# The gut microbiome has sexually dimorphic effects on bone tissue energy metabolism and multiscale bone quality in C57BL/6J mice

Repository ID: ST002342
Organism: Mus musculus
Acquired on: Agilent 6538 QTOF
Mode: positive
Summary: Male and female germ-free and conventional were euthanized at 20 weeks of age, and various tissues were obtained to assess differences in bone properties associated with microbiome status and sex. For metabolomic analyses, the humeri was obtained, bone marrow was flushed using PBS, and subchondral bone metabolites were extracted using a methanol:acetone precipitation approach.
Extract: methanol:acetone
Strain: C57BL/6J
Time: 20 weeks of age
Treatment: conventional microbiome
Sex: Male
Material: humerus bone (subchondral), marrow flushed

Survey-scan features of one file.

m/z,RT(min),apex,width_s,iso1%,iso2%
100.109,0.19,3.1e4,42,9,-
108.077,0.19,1.0e4,42,-,-
148.110,0.19,1.0e4,41,-,-
430.908,0.19,8.7e3,38,-,-
212.140,0.19,8.5e3,43,17,-
158.959,0.21,2.3e4,41,-,-
362.924,0.21,8.7e3,17,-,-
162.123,0.32,8.9e3,41,-,-
162.996,0.35,7.9e3,10,-,-
294.932,0.44,1.5e4,40,-,-
362.917,0.44,8.0e3,14,-,-
132.984,0.48,7.7e3,40,-,-
135.001,0.51,9.5e3,40,-,-
184.977,0.53,8.0e3,40,-,-
162.992,0.62,9.6e3,41,-,-
217.097,0.62,7.7e3,44,-,-
261.128,0.71,8.4e3,42,-,-
553.251,0.85,4.7e4,5,-,-
659.281,0.85,4.2e4,5,39,-
682.358,0.85,2.3e4,5,-,-
576.326,0.85,1.7e4,5,-,-
710.384,0.85,1.1e4,5,-,-
453.312,0.85,1.0e4,5,-,-
604.352,0.85,8.6e3,5,-,-
419.179,0.87,3.5e4,5,-,-
343.216,0.87,2.2e4,8,-,-
433.251,0.87,1.6e4,5,-,-
521.299,0.89,7.7e4,5,-,-
483.262,0.89,4.2e4,5,-,-
361.229,0.94,1.3e4,4,-,-
460.262,0.98,1.2e6,5,26,-
625.385,1.01,3.4e6,5,33,7
581.354,1.01,2.7e6,7,32,-
604.438,1.01,2.1e6,5,36,8
648.459,1.01,2.0e6,5,37,-
560.407,1.01,2.0e6,5,31,-
537.333,1.01,1.9e6,5,29,6
493.306,1.01,1.2e6,5,28,-
516.380,1.01,1.1e6,5,31,-
576.401,1.01,9.8e5,7,31,-
